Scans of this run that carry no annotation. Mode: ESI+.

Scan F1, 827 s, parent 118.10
{"productMz": [58.065, 58.944, 59.073, 59.930, 61.924, 72.934, 76.932, 89.935],
 "y": [999, 55, 424, 92, 252, 71, 125, 67]}

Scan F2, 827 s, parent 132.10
{"productMz": [61.927, 62.928, 103.952],
 "y": [208, 999, 562]}

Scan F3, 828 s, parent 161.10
{"productMz": [77.040, 91.058, 133.101],
 "y": [380, 826, 999]}

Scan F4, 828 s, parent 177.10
{"productMz": [79.052, 107.083, 121.026, 135.085, 149.019, 149.027],
 "y": [429, 999, 797, 281, 884, 604]}

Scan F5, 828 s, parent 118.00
{"productMz": [58.064, 59.072, 59.931, 61.927, 72.943, 76.933, 89.936],
 "y": [999, 209, 212, 154, 84, 205, 70]}

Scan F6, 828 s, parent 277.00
{"productMz": [57.073, 86.095, 95.081, 104.114, 121.103, 137.128, 147.119, 199.008, 221.110, 221.122],
 "y": [322, 594, 624, 436, 939, 999, 517, 301, 951, 951]}

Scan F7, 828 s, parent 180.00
{"productMz": [77.037],
 "y": [999]}

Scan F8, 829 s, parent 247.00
{"productMz": [122.975, 165.092, 184.088],
 "y": [123, 999, 301]}

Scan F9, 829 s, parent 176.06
{"productMz": [146.105],
 "y": [999]}

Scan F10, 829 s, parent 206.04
{"productMz": [104.102, 124.084],
 "y": [325, 999]}

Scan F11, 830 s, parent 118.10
{"productMz": [58.065, 59.072, 59.930, 61.925, 71.929, 76.935],
 "y": [999, 296, 111, 170, 26, 270]}

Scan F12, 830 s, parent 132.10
{"productMz": [61.928, 62.928, 86.098, 102.954, 103.954],
 "y": [328, 999, 111, 369, 330]}

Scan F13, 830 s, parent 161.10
{"productMz": [74.931, 91.051, 119.083, 119.091, 128.063, 133.062, 146.084],
 "y": [150, 248, 283, 189, 490, 999, 419]}

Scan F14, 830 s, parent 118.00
{"productMz": [58.065, 59.073, 59.929, 61.930, 72.940, 76.936],
 "y": [999, 247, 145, 104, 47, 173]}

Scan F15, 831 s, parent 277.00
{"productMz": [93.070, 105.071, 117.071, 179.140, 184.074, 235.168, 259.215],
 "y": [631, 335, 531, 219, 999, 502, 263]}

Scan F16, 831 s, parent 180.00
{"productMz": [53.949],
 "y": [999]}

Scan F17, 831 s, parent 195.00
{"productMz": [50.015, 51.023, 55.017, 65.036, 77.039, 93.029, 95.048, 119.085, 121.029, 123.079, 149.061, 152.083, 163.076, 167.069],
 "y": [77, 62, 80, 122, 671, 146, 859, 47, 582, 216, 476, 27, 111, 999]}

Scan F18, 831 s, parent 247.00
{"productMz": [69.069, 124.089],
 "y": [373, 999]}

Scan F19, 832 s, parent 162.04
{"productMz": [73.028, 116.068, 144.065],
 "y": [999, 509, 89]}

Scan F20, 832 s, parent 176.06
{"productMz": [176.151],
 "y": [999]}

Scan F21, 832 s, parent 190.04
{"productMz": [148.902],
 "y": [999]}

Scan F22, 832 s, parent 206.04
{"productMz": [123.080, 160.090],
 "y": [999, 570]}

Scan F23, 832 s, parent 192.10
{"productMz": [166.068, 190.067, 190.086],
 "y": [156, 999, 500]}

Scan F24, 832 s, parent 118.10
{"productMz": [58.065, 59.070, 59.930, 61.924, 76.934],
 "y": [999, 104, 235, 27, 222]}

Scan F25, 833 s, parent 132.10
{"productMz": [62.928, 103.953],
 "y": [999, 654]}

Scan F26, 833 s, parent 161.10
{"productMz": [115.051, 133.069, 133.103, 161.101],
 "y": [286, 999, 231, 719]}

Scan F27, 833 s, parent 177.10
{"productMz": [65.038, 128.062, 149.018],
 "y": [264, 123, 999]}

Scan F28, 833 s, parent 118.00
{"productMz": [58.065, 59.075, 59.929],
 "y": [999, 149, 165]}

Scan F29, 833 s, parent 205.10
{"productMz": [91.051, 122.972, 123.082],
 "y": [344, 799, 999]}

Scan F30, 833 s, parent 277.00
{"productMz": [176.997],
 "y": [999]}

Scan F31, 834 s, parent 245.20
{"productMz": [166.056],
 "y": [999]}

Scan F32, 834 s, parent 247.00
{"productMz": [247.160],
 "y": [999]}

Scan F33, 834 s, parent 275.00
{"productMz": [275.204, 275.274],
 "y": [999, 999]}

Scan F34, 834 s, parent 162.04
{"productMz": [73.028, 116.066],
 "y": [999, 252]}

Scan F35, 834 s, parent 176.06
{"productMz": [160.111],
 "y": [999]}

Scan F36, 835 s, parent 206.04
{"productMz": [124.081],
 "y": [999]}

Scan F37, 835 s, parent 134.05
{"productMz": [64.926],
 "y": [999]}

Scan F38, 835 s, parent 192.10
{"productMz": [190.077],
 "y": [999]}

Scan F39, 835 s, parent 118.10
{"productMz": [58.066, 59.071],
 "y": [999, 314]}

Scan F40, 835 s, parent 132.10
{"productMz": [61.925, 62.928, 103.957],
 "y": [70, 999, 270]}

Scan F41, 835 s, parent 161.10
{"productMz": [146.084],
 "y": [999]}

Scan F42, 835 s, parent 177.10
{"productMz": [65.044],
 "y": [999]}

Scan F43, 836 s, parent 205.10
{"productMz": [77.038, 123.078, 149.017, 158.108],
 "y": [117, 999, 217, 112]}

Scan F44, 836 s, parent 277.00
{"productMz": [91.052, 135.121, 235.169],
 "y": [373, 151, 999]}

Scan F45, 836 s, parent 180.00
{"productMz": [93.071],
 "y": [999]}

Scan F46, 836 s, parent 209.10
{"productMz": [153.087],
 "y": [999]}

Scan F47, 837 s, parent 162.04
{"productMz": [58.941, 70.067, 73.027, 99.970, 116.068, 134.068, 146.102, 147.102],
 "y": [75, 109, 999, 130, 577, 56, 157, 39]}

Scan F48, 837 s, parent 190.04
{"productMz": [100.961],
 "y": [999]}

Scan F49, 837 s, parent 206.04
{"productMz": [123.079, 124.085, 146.897, 150.101],
 "y": [995, 999, 652, 440]}

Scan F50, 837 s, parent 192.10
{"productMz": [119.048],
 "y": [999]}

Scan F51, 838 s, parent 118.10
{"productMz": [57.930, 58.065, 59.072, 59.076, 59.079, 59.930, 61.928, 71.930, 76.932, 99.968],
 "y": [50, 999, 134, 78, 50, 126, 77, 14, 183, 49]}

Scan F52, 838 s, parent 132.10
{"productMz": [61.927, 62.929, 73.937, 89.933, 90.902, 102.956, 103.953],
 "y": [126, 999, 69, 25, 101, 135, 352]}

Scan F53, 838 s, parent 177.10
{"productMz": [59.047, 81.072, 91.051, 93.070, 94.897, 94.914, 105.072, 121.029, 131.084, 135.925, 149.022, 159.077],
 "y": [96, 113, 359, 81, 81, 122, 86, 276, 143, 536, 999, 211]}

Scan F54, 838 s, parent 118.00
{"productMz": [56.050, 57.936, 58.064, 59.073, 59.929, 61.926, 72.936, 72.944, 76.934],
 "y": [82, 55, 999, 270, 142, 145, 148, 47, 185]}

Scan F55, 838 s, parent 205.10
{"productMz": [77.036, 91.057, 93.070, 95.088, 117.066, 123.080, 123.103, 149.099, 187.147],
 "y": [26, 135, 14, 15, 97, 999, 50, 73, 20]}

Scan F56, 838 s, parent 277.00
{"productMz": [91.058, 103.065, 107.083, 119.085, 146.072, 147.052, 161.096, 163.084, 175.109, 179.110, 203.112, 219.136, 221.117, 240.999],
 "y": [157, 134, 205, 144, 120, 160, 999, 527, 175, 221, 376, 147, 726, 154]}

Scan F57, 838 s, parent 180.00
{"productMz": [134.101, 138.984, 147.071],
 "y": [716, 728, 999]}

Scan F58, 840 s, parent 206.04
{"productMz": [73.029, 124.080],
 "y": [999, 868]}

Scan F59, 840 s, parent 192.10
{"productMz": [79.054, 149.119],
 "y": [242, 999]}

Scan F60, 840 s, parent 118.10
{"productMz": [58.065, 59.072, 59.085, 59.931, 61.929, 72.940, 76.934],
 "y": [999, 130, 29, 184, 102, 79, 148]}

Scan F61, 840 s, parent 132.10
{"productMz": [61.926, 62.929, 90.904, 102.954, 103.956],
 "y": [103, 999, 102, 43, 242]}

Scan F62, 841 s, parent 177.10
{"productMz": [65.037, 77.040, 91.055, 94.900, 94.908, 100.957, 121.019, 121.100, 135.924, 149.025, 162.101],
 "y": [201, 531, 306, 496, 277, 215, 157, 235, 664, 999, 362]}

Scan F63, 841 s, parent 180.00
{"productMz": [73.032, 108.079],
 "y": [999, 162]}

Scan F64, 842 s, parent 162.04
{"productMz": [57.936, 70.066, 73.029, 98.955, 99.968, 116.066, 116.075, 131.074, 143.967, 146.097],
 "y": [107, 353, 999, 93, 94, 177, 227, 161, 112, 170]}

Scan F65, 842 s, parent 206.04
{"productMz": [79.055, 116.055, 124.081, 124.091],
 "y": [206, 999, 517, 775]}

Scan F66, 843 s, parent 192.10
{"productMz": [63.926, 93.068, 136.078],
 "y": [685, 826, 999]}

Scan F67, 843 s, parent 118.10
{"productMz": [58.065, 58.944, 59.072, 59.932, 61.929, 72.937, 76.931],
 "y": [999, 23, 226, 192, 72, 78, 116]}

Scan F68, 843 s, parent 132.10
{"productMz": [61.925, 62.929, 63.926, 103.951, 103.958],
 "y": [49, 999, 175, 96, 161]}

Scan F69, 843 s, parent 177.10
{"productMz": [65.037, 67.054, 91.054, 94.904, 100.957, 115.054, 119.048, 121.029, 131.087, 135.924, 135.937, 149.024],
 "y": [165, 101, 117, 239, 165, 44, 67, 315, 328, 286, 48, 999]}

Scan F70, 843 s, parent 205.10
{"productMz": [65.039, 67.052, 77.037, 91.050, 93.071, 95.091, 105.074, 115.050, 123.079, 128.061, 135.115, 145.096, 149.029, 172.117],
 "y": [33, 67, 84, 39, 66, 40, 70, 15, 999, 46, 32, 74, 33, 54]}

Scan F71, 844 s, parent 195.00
{"productMz": [65.039, 77.039, 89.062, 93.035, 93.070, 95.048, 121.029, 123.076, 128.066, 149.061, 149.092, 163.068, 167.070, 167.089],
 "y": [135, 612, 74, 113, 56, 768, 739, 130, 88, 303, 72, 100, 999, 164]}

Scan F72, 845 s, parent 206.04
{"productMz": [123.088, 124.084, 146.102, 160.086],
 "y": [324, 999, 529, 738]}

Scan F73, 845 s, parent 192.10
{"productMz": [91.054, 190.075],
 "y": [346, 999]}

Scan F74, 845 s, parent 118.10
{"productMz": [58.065, 59.074, 59.930, 61.926, 72.938, 76.930],
 "y": [999, 245, 178, 83, 121, 92]}

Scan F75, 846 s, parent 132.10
{"productMz": [62.929, 89.933, 90.903, 102.953, 103.956],
 "y": [999, 147, 118, 220, 379]}

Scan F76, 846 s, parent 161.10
{"productMz": [91.054, 91.060, 105.067, 119.085, 128.073, 133.063, 133.077, 161.099],
 "y": [111, 334, 179, 127, 297, 545, 135, 999]}

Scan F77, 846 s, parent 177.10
{"productMz": [57.935, 59.054, 131.090, 135.922, 149.021, 159.087],
 "y": [57, 515, 256, 651, 999, 375]}

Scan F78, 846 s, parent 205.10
{"productMz": [67.051, 77.036, 91.052, 117.075, 118.066, 123.079, 145.100, 149.020],
 "y": [140, 100, 81, 92, 62, 999, 171, 381]}

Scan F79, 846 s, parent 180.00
{"productMz": [57.935, 108.081],
 "y": [183, 999]}

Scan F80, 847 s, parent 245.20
{"productMz": [245.087, 245.156],
 "y": [740, 999]}

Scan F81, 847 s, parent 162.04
{"productMz": [70.066, 73.028, 116.070, 131.073],
 "y": [118, 999, 591, 40]}

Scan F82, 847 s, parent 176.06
{"productMz": [160.112],
 "y": [999]}

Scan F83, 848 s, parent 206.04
{"productMz": [124.083],
 "y": [999]}

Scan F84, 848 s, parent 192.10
{"productMz": [160.076],
 "y": [999]}

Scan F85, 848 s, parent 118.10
{"productMz": [57.935, 58.065, 59.073, 59.928, 61.927, 72.935, 76.932, 76.940],
 "y": [63, 999, 294, 262, 148, 110, 55, 55]}

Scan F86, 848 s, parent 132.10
{"productMz": [61.929, 62.929, 90.904, 103.956],
 "y": [138, 999, 28, 518]}

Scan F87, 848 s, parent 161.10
{"productMz": [91.056, 103.055, 105.074, 117.067, 117.078, 121.063, 128.061, 128.070, 131.051, 133.066, 143.080, 145.063, 146.082, 161.097],
 "y": [200, 85, 86, 294, 136, 438, 332, 95, 336, 362, 150, 252, 789, 999]}

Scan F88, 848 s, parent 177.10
{"productMz": [65.037, 91.054, 94.897, 115.048, 131.083, 135.921, 135.932, 149.022],
 "y": [180, 520, 850, 351, 500, 254, 954, 999]}

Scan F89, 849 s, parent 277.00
{"productMz": [57.071, 125.001, 156.980, 159.081, 159.119, 179.107, 183.117, 217.159, 219.140, 235.170, 239.998, 240.099, 256.019, 268.999],
 "y": [142, 206, 63, 86, 138, 215, 87, 69, 66, 999, 87, 332, 101, 66]}

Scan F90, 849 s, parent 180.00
{"productMz": [180.101],
 "y": [999]}

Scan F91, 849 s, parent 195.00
{"productMz": [65.041, 67.052, 77.040, 93.032, 95.047, 121.028, 121.063, 123.087, 139.084, 149.060, 163.079, 167.068, 167.098, 177.095],
 "y": [149, 113, 633, 138, 683, 727, 148, 37, 40, 256, 193, 999, 87, 168]}

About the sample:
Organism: Mus musculus
Acquired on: ABI Sciex 5600 TripleTOF
Treatment: none (chow diet)
Genotype: Ahr knockout (Ahr-/-)
Material: serum
Sample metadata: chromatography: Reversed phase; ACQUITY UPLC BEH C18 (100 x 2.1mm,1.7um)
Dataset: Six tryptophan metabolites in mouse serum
